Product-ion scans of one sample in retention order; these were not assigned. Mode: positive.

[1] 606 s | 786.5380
<pre>
123.045;1%
175.132;1%
184.073;8%
284.814;2%
342.776;1%
344.773;1%
389.247;1%
786.541;100%
</pre>

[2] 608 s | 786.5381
<pre>
173.080;1%
175.132;1%
184.074;10%
284.812;1%
321.168;1%
389.243;1%
505.346;1%
621.423;1%
679.471;1%
786.539;100%
</pre>

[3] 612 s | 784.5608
<pre>
123.042;8%
184.074;100%
197.087;10%
284.816;12%
313.198;8%
447.298;12%
617.430;8%
781.531;12%
</pre>

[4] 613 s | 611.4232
<pre>
80.947;3%
181.080;3%
184.886;3%
283.265;8%
311.294;7%
312.298;3%
609.359;3%
611.422;100%
</pre>

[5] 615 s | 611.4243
<pre>
123.041;3%
181.086;2%
184.888;2%
198.861;2%
207.100;2%
283.114;2%
283.262;4%
311.297;5%
312.300;2%
611.423;100%
</pre>

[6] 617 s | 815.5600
<pre>
86.096;1%
158.967;1%
184.072;20%
185.076;1%
186.123;2%
505.331;1%
633.581;2%
813.555;1%
813.651;1%
815.562;100%
</pre>

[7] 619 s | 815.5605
<pre>
184.073;11%
185.076;2%
208.893;1%
209.078;1%
284.816;1%
311.144;1%
447.294;1%
505.326;1%
563.372;1%
815.561;100%
</pre>

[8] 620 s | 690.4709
<pre>
190.902;5%
208.889;4%
209.071;4%
344.775;4%
521.275;4%
687.491;7%
690.470;100%
</pre>

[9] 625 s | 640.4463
<pre>
80.948;6%
123.041;4%
137.056;4%
197.077;4%
216.923;3%
283.265;8%
284.814;6%
311.292;14%
638.606;6%
640.448;100%
</pre>

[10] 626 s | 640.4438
<pre>
171.100;2%
184.890;2%
197.076;2%
267.118;2%
283.262;6%
284.811;4%
311.296;10%
312.300;2%
637.322;3%
640.445;100%
</pre>

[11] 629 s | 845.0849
<pre>
117.094;4%
175.134;4%
447.293;4%
845.085;100%
</pre>

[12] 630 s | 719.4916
<pre>
140.068;5%
323.146;5%
698.474;4%
717.486;7%
719.490;100%
</pre>

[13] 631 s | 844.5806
<pre>
117.092;1%
173.155;2%
233.175;2%
284.822;1%
342.770;2%
447.288;2%
505.339;2%
844.581;100%
</pre>

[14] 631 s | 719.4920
<pre>
123.043;7%
184.888;5%
195.105;4%
197.077;5%
271.113;5%
284.812;6%
346.788;4%
553.297;4%
717.486;5%
719.493;100%
</pre>

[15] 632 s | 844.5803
<pre>
111.083;1%
157.102;1%
186.122;1%
197.078;2%
311.143;1%
371.240;1%
447.299;1%
563.377;1%
844.581;100%
</pre>

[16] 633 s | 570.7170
<pre>
123.040;7%
164.921;4%
181.086;5%
223.093;4%
279.155;4%
567.636;4%
570.718;100%
</pre>

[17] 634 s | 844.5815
<pre>
157.101;1%
206.140;1%
342.773;1%
505.330;1%
563.372;1%
621.408;1%
679.449;1%
783.201;1%
795.557;1%
844.582;100%
</pre>

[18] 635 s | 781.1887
<pre>
285.009;7%
299.060;6%
301.061;4%
355.071;14%
356.071;5%
357.065;10%
360.029;4%
361.032;6%
431.087;4%
781.186;100%
</pre>

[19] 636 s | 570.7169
<pre>
123.042;5%
179.107;5%
183.067;5%
184.890;5%
193.084;6%
209.078;6%
223.092;6%
267.125;6%
284.812;7%
570.718;100%
</pre>

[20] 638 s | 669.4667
<pre>
184.887;5%
195.103;3%
197.116;3%
211.097;4%
283.258;3%
284.813;7%
311.299;5%
312.292;3%
667.414;5%
669.464;100%
</pre>

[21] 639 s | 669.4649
<pre>
123.042;3%
195.102;2%
197.077;2%
284.814;5%
311.296;3%
669.465;100%
</pre>

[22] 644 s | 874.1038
<pre>
157.124;3%
871.615;2%
872.600;10%
874.105;100%
</pre>

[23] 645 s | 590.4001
<pre>
123.043;5%
184.888;6%
255.121;7%
310.308;10%
587.407;6%
587.501;17%
587.548;42%
588.502;7%
588.548;17%
590.396;100%
</pre>

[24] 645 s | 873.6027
<pre>
107.966;1%
285.133;1%
369.147;1%
447.289;2%
737.494;2%
795.543;1%
871.574;1%
873.601;100%
</pre>

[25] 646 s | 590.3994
<pre>
123.041;5%
137.057;3%
179.069;3%
193.082;4%
209.080;3%
237.117;4%
251.125;3%
587.548;16%
588.547;10%
590.399;100%
</pre>

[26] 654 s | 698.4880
<pre>
107.968;4%
179.069;3%
190.903;4%
195.098;5%
197.078;4%
206.895;3%
209.083;4%
267.090;3%
695.136;4%
698.485;100%
</pre>

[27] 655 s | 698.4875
<pre>
123.040;3%
137.061;4%
190.902;8%
197.078;3%
209.080;3%
355.073;3%
641.377;3%
695.387;3%
695.615;4%
698.488;100%
</pre>

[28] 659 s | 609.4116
<pre>
107.968;3%
181.083;4%
265.106;3%
308.296;4%
310.307;3%
311.145;4%
606.422;4%
607.309;5%
607.399;4%
609.410;100%
</pre>

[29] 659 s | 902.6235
<pre>
99.081;3%
123.041;2%
186.125;2%
223.094;2%
902.622;100%
</pre>

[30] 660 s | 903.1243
<pre>
795.539;2%
901.615;5%
903.124;100%
</pre>

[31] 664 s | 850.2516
<pre>
223.064;17%
281.048;14%
285.010;17%
299.063;32%
355.070;100%
356.072;35%
357.070;12%
359.031;51%
371.099;36%
429.088;18%
</pre>

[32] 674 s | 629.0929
<pre>
137.056;3%
179.068;2%
240.088;2%
253.103;2%
292.156;2%
317.173;6%
625.394;2%
627.306;2%
627.537;3%
629.092;100%
</pre>

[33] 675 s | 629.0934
<pre>
121.063;2%
123.042;2%
181.084;2%
195.064;2%
195.102;2%
197.078;2%
317.177;4%
626.400;2%
627.539;2%
629.093;100%
</pre>

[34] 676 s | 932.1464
<pre>
879.626;4%
930.634;5%
932.146;100%
</pre>

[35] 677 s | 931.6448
<pre>
123.042;3%
796.556;4%
931.642;100%
</pre>

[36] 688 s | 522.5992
<pre>
80.948;5%
90.976;4%
123.043;4%
209.077;4%
237.111;6%
239.089;4%
251.128;4%
298.349;4%
520.341;4%
522.598;100%
</pre>

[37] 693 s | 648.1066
<pre>
123.041;1%
181.084;2%
195.099;1%
211.100;1%
223.092;1%
311.131;1%
467.812;1%
496.329;1%
645.503;1%
648.107;100%
</pre>

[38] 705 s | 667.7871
<pre>
90.977;3%
181.083;4%
193.080;3%
305.172;3%
311.302;4%
665.460;9%
665.575;3%
665.704;8%
665.956;8%
667.788;100%
</pre>

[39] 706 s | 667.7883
<pre>
158.962;4%
226.950;3%
239.092;3%
311.147;3%
311.292;4%
665.457;10%
665.709;9%
665.958;10%
666.209;6%
667.789;100%
</pre>

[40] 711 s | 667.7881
<pre>
123.041;2%
181.083;2%
251.127;2%
311.296;3%
496.333;2%
665.459;6%
665.705;4%
665.956;3%
666.213;3%
667.788;100%
</pre>

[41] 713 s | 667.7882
<pre>
163.072;2%
195.102;2%
223.095;2%
226.951;2%
237.111;3%
311.295;3%
665.452;4%
665.710;5%
665.962;2%
667.787;100%
</pre>

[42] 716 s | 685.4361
<pre>
685.436;100%
</pre>

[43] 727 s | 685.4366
<pre>
123.039;2%
158.964;2%
183.058;2%
197.078;2%
218.920;2%
329.157;3%
385.184;2%
559.511;4%
683.436;5%
685.438;100%
</pre>

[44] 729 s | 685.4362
<pre>
123.043;2%
137.056;3%
158.961;4%
209.077;2%
211.095;4%
559.518;7%
683.298;2%
683.439;4%
683.522;2%
685.437;100%
</pre>

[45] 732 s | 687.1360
<pre>
559.516;3%
685.436;58%
687.134;100%
</pre>

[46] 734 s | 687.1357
<pre>
181.083;4%
197.078;3%
685.437;66%
687.135;100%
</pre>

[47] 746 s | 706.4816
<pre>
90.977;6%
123.040;5%
137.057;5%
197.078;5%
223.099;4%
226.954;7%
551.328;4%
703.477;6%
704.981;14%
706.482;100%
</pre>

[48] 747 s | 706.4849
<pre>
107.969;3%
137.061;3%
179.066;3%
235.129;3%
237.107;5%
291.156;3%
295.156;4%
551.340;3%
704.978;9%
706.482;100%
</pre>

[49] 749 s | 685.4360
<pre>
137.057;5%
158.964;6%
176.147;6%
197.079;6%
237.110;5%
243.939;5%
295.156;5%
329.154;5%
683.437;7%
685.434;100%
</pre>

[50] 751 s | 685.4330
<pre>
132.986;4%
195.099;6%
209.079;5%
226.951;5%
235.130;5%
243.938;4%
253.103;4%
665.457;6%
683.633;10%
685.435;100%
</pre>

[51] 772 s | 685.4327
<pre>
158.961;6%
181.086;7%
226.945;7%
237.110;6%
251.120;7%
311.152;7%
313.162;6%
353.185;6%
683.432;7%
685.434;100%
</pre>

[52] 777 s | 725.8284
<pre>
158.965;5%
216.920;5%
226.948;4%
237.108;4%
329.161;4%
387.198;3%
685.441;34%
686.442;13%
687.438;4%
725.831;100%
</pre>

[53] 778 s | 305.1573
<pre>
103.010;5%
167.994;6%
249.112;5%
303.141;17%
305.157;100%
</pre>

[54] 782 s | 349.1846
<pre>
90.974;4%
209.084;4%
213.012;4%
291.155;7%
293.135;10%
294.142;3%
347.165;20%
347.212;6%
349.183;100%
</pre>

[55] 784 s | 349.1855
<pre>
279.120;3%
291.160;5%
293.139;6%
347.170;16%
349.183;100%
</pre>

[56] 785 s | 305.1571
<pre>
303.140;14%
305.157;100%
</pre>

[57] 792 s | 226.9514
<pre>
90.977;26%
98.962;30%
107.060;32%
116.971;28%
124.087;100%
148.088;77%
149.082;40%
172.088;36%
184.206;35%
189.111;29%
</pre>

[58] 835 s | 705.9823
<pre>
84.957;6%
226.953;6%
582.007;6%
602.024;18%
644.008;100%
645.018;10%
705.984;35%
</pre>

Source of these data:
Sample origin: Homo sapiens
Mass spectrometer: maXis
Preparation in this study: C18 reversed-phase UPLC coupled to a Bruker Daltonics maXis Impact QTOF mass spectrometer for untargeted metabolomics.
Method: C18 RP-UPLC, Bruker maXis Impact
Title: ONR Fecal match - ONR Plasma match
